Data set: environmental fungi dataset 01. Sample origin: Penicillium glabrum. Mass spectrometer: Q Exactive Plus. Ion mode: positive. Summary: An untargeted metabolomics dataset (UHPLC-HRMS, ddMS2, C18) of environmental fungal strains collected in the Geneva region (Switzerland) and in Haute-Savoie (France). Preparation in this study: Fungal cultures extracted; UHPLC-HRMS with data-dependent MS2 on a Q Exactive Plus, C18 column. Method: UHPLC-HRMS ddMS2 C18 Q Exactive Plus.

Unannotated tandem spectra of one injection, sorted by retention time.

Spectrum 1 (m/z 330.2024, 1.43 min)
- > 50 %: 70.0659	217.1184
- 10–50 %: 330.2025	116.0709	86.0971	215.1389	211.1442
- ≤ 10 %: 183.1493	187.1439	312.1926	69.0707

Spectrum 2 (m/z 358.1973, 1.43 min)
- > 50 %: 70.0659	245.1134	358.1971
- 10–50 %: 86.0971
- ≤ 10 %: 132.1020	211.1444	183.1495	209.0925	181.0973	84.0451

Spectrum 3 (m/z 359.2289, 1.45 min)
- > 50 %: 86.0971
- 10–50 %: 199.1805	227.1754	133.0610	359.2332	70.0659
- ≤ 10 %: 246.1454	87.0561

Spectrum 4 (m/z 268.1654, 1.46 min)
- > 50 %: 268.1656	209.1285
- 10–50 %: 226.1550	125.0712	70.0659	84.0815
- ≤ 10 %: 181.1336	154.0737	126.0916

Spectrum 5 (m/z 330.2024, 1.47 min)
- > 50 %: 70.0659	330.2024	217.1185
- 10–50 %: 86.0971	116.0710	211.1443
- ≤ 10 %: 183.1492	229.1551	312.1915	199.1080	215.1391

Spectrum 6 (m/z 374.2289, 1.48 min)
- > 50 %: 86.0971
- 10–50 %: 227.1755	199.1806	374.2288
- ≤ 10 %: 261.1445	148.0607	69.0707

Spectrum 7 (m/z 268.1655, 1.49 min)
- > 50 %: 268.1657	209.1286
- 10–50 %: 226.1551	125.0712	70.0659	84.0815
- ≤ 10 %: 126.0915	154.0739	181.1339

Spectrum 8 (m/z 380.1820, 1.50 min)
- > 50 %: 120.0811
- 10–50 %: 247.1442	72.0816	219.1493	380.1821
- ≤ 10 %: 281.1132

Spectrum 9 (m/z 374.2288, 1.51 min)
- > 50 %: 86.0971
- 10–50 %: 227.1753	199.1805	374.2287
- ≤ 10 %: 69.0707	261.1438	148.0604

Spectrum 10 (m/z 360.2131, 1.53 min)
- > 50 %: 86.0971
- 10–50 %: 227.1754	199.1806	360.2129	247.1289
- ≤ 10 %: 69.0706

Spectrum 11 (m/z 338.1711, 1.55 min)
- > 50 %: 120.0811
- 10–50 %: 249.1235	176.1071	221.1288	74.0608	338.1706	191.1026	72.0815	173.0923	320.1611
- ≤ 10 %: 315.0635	56.0503	166.0865	136.0757	70.0658	182.0813	100.0761	84.0450

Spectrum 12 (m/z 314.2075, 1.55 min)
- > 50 %: 70.0659	215.1391	314.2074
- 10–50 %: 169.1336	197.1284	72.0815

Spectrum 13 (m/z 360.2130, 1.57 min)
- > 50 %: 86.0971
- 10–50 %: 227.1754	199.1806	360.2124
- ≤ 10 %: 247.1291	69.0707

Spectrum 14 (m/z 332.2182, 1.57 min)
- > 50 %: 86.0971
- 10–50 %: 227.1753	199.1806	72.0816
- ≤ 10 %: 332.2184	314.2066	219.1344	215.1033

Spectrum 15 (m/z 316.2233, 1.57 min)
- > 50 %: 86.0971
- 10–50 %: 199.1805	227.1755
- ≤ 10 %: 70.0659	203.1390	69.0707	116.0709	316.2238

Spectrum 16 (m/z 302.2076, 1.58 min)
- > 50 %: 86.0971
- 10–50 %: 199.1807	227.1755	189.1236
- ≤ 10 %: 302.2082	72.0816	69.0707

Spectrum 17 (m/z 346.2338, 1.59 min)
- > 50 %: 86.0971
- 10–50 %: 199.1806	227.1754	72.0815
- ≤ 10 %: 229.1182	69.0707	346.2350	328.2234	201.1232	233.1497

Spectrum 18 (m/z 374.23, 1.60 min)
- > 50 %: 86.0971
- 10–50 %: 227.1753	199.1805	374.2285	261.1443	148.0605
- ≤ 10 %: 69.0707

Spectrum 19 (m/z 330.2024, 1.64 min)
- > 50 %: 70.0659	330.2023
- 10–50 %: 116.0709	229.1548	187.1441	86.0971	215.1390	74.0608	199.1079
- ≤ 10 %: 171.1125	199.0719	217.1184	101.0714

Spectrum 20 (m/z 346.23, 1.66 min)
- > 50 %: 86.0971
- 10–50 %: 227.1754	199.1805	328.2232
- ≤ 10 %: 346.2333	86.0607	215.1391	69.0706	233.1501

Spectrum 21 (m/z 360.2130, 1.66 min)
- > 50 %: 86.0971
- 10–50 %: 227.1754	199.1805	360.2125
- ≤ 10 %: 247.1289

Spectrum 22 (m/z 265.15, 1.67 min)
- > 50 %: 120.0811
- 10–50 %: 72.0815
- ≤ 10 %: 166.0863	70.0659

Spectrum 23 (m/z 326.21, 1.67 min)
- > 50 %: 70.0659	326.2076
- 10–50 %: 229.1548
- ≤ 10 %: 118.0866	213.1235	209.0925	72.0816	211.1445	181.0972	98.0606	84.0451	183.1497

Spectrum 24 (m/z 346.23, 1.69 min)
- > 50 %: 86.0971
- 10–50 %: 227.1754	199.1806
- ≤ 10 %: 328.2232	72.0816	346.2345	247.1287	69.0707

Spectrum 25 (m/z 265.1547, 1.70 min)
- > 50 %: 72.0816
- 10–50 %: 120.0811	166.0863
- ≤ 10 %: 55.0551	265.1547

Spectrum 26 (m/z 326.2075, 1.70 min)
- > 50 %: 70.0659	326.2074
- 10–50 %: 229.1547	118.0866
- ≤ 10 %: 209.0920	72.0816	181.0972	84.0450	211.1440	183.1495

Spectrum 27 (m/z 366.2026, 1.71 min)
- > 50 %: 120.0811
- 10–50 %: 86.0971	247.1442	219.1498	72.0815	233.1649	261.1599
- ≤ 10 %: 366.2033	348.1927

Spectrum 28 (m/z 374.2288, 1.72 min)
- > 50 %: 86.0971
- 10–50 %: 227.1754	199.1806	374.2292	148.0605
- ≤ 10 %: 261.1448

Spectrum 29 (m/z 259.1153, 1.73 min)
- > 50 %: 259.1153	86.0971
- ≤ 10 %: 84.0815	128.1071	70.0659

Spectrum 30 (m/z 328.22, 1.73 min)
- > 50 %: 116.0709	86.0971
- 10–50 %: 185.1649	213.1598	70.0659	72.0815
- ≤ 10 %: 328.2234	69.0707

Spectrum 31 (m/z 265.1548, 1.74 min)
- > 50 %: 72.0816
- 10–50 %: 120.0811	166.0864
- ≤ 10 %: 265.1547	55.0551

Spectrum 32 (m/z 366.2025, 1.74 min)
- > 50 %: 120.0811	86.0971	233.1650
- 10–50 %: 261.1599	366.2054
- ≤ 10 %: 247.1439	72.0816	219.1506	69.0707	348.1928

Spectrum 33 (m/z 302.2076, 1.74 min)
- > 50 %: 86.0971	157.1337	185.1286
- ≤ 10 %: 70.0660	199.1807	72.0815	227.1754	69.0707	118.0866

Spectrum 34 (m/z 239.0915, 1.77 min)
- > 50 %: 179.0704	239.0915
- 10–50 %: 151.0756
- ≤ 10 %: 136.0521	221.0810	164.0469

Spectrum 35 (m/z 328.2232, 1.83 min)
- > 50 %: 116.0710
- 10–50 %: 86.0971	185.1650	72.0815	213.1597	70.0659
- ≤ 10 %: 328.2237

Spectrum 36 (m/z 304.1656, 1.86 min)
- > 50 %: 159.0917	287.1390	132.0809
- 10–50 %: 72.0815	144.0808	304.1656	205.0971	130.0653	188.0706	170.0600
- ≤ 10 %: 146.0601	142.0654	55.0552	259.1444	98.0606	160.0761	115.0545

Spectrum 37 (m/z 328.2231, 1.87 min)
- > 50 %: 70.0659
- 10–50 %: 328.2230	215.1391	229.1546	86.0971	72.0815	116.0709	211.1440
- ≤ 10 %: 183.1494	213.1594	185.1649	197.1283

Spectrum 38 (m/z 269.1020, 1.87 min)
- > 50 %: 269.1020	209.0808
- 10–50 %: 148.0519	176.0468
- ≤ 10 %: 120.0573	251.0915	91.0548	194.0575

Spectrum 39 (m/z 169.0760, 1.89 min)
- > 50 %: 169.0760	151.0390
- ≤ 10 %: 109.0652

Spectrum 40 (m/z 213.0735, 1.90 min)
- > 50 %: 86.0971	213.0736	72.0816
- 10–50 %: 70.0659	185.1650
- ≤ 10 %: 116.0709	88.0763	69.0707

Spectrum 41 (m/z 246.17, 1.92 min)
- > 50 %: 86.0971
- 10–50 %: 132.1020	87.1003	246.1693
- ≤ 10 %: 69.0707

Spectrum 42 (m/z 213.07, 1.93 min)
- > 50 %: 213.0735
- 10–50 %: 70.0659	86.0971	72.0815
- ≤ 10 %: 116.0707	88.0765	185.1652	185.0712	195.0925	87.1004	167.0685	151.0736	55.9351

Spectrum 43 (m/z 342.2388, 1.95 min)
- > 50 %: 86.0971	116.0709
- 10–50 %: 227.1754	199.1806	70.0659
- ≤ 10 %: 69.0707	342.2399

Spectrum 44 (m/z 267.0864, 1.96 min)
- > 50 %: 267.0863
- 10–50 %: 237.0394	209.0445
- ≤ 10 %: 252.0628	147.0441	193.0494	221.0449	175.0389	206.0571	234.0519	161.0598	160.0521	235.0599	221.0798	165.0547	177.0547	207.0656	91.0548

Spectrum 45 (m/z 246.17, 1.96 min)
- > 50 %: 86.0971	132.1021
- 10–50 %: 246.1696	69.0707
- ≤ 10 %: 87.1003	115.0757

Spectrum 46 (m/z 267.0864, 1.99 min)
- > 50 %: 267.0864
- 10–50 %: 209.0446	237.0393
- ≤ 10 %: 252.0629	193.0496	147.0441	175.0391	234.0518	221.0458	177.0549	235.0600	207.0656	206.0575	160.0519	91.0548	134.0961	221.0806	165.0550

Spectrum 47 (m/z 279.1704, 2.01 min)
- > 50 %: 86.0971
- 10–50 %: 120.0810	69.0707
- ≤ 10 %: 279.1704	166.0863

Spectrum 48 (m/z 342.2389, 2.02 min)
- > 50 %: 86.0971	116.0710
- 10–50 %: 227.1755	199.1806	70.0659
- ≤ 10 %: 69.0706

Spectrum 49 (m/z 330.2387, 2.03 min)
- > 50 %: 72.0815
- 10–50 %: 199.1442	171.1492	86.0971	213.1598	185.1649
- ≤ 10 %: 330.2387	55.0551	231.1704

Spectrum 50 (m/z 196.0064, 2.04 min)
- > 50 %: 196.0064
- 10–50 %: 177.9958	124.0218
- ≤ 10 %: 122.0061	150.0009	152.0164	123.0140	80.0503	172.9774	97.0114	126.0010	58.9958	149.9610	130.9819	85.9458	129.9957	98.0062

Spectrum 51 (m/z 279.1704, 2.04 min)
- > 50 %: 86.0971
- 10–50 %: 120.0810	69.0707
- ≤ 10 %: 279.1703	166.0862

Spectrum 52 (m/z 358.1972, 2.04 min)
- > 50 %: 116.0709	86.0971
- 10–50 %: 70.0659	225.1234
- ≤ 10 %: 243.1340	69.0706

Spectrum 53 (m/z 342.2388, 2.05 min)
- > 50 %: 116.0709	86.0971
- 10–50 %: 199.1805	227.1753	70.0659
- ≤ 10 %: 342.2384

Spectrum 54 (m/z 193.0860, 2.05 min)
- > 50 %: 165.0911
- 10–50 %: 193.0860	151.0754
- ≤ 10 %: 147.0805	137.0960

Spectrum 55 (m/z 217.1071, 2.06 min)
- > 50 %: 173.0809	217.1070	155.0702	111.0444
- 10–50 %: 83.0498	129.0547	101.0602	89.0603	199.0964	55.0551
- ≤ 10 %: 113.0600	127.0755

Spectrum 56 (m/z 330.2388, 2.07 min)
- > 50 %: 72.0815	86.0971
- 10–50 %: 185.1649	213.1598	171.1492	199.1442
- ≤ 10 %: 330.2386	55.0552	231.1705	217.1548

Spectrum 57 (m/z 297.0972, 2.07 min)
- > 50 %: 297.0970
- 10–50 %: 266.9993	283.0301	91.0581	73.0475	281.0510	225.0428
- ≤ 10 %: 227.0221	177.0549	65.9116	267.0446	207.0656	282.0733	209.0448	205.0505	223.0599	239.0556	147.0442

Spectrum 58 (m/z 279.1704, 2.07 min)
- > 50 %: 120.0811	86.0971
- 10–50 %: 279.1703	149.0234
- ≤ 10 %: 69.0707	166.0864	103.0546

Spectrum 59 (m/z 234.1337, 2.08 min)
- > 50 %: 217.1071
- 10–50 %: 173.0809	155.0703	111.0444
- ≤ 10 %: 83.0498	101.0602	129.0548	55.0551	199.0965	89.0603

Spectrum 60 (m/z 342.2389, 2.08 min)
- > 50 %: 116.0710	86.0971
- 10–50 %: 227.1754	199.1806	70.0659
- ≤ 10 %: 342.2396
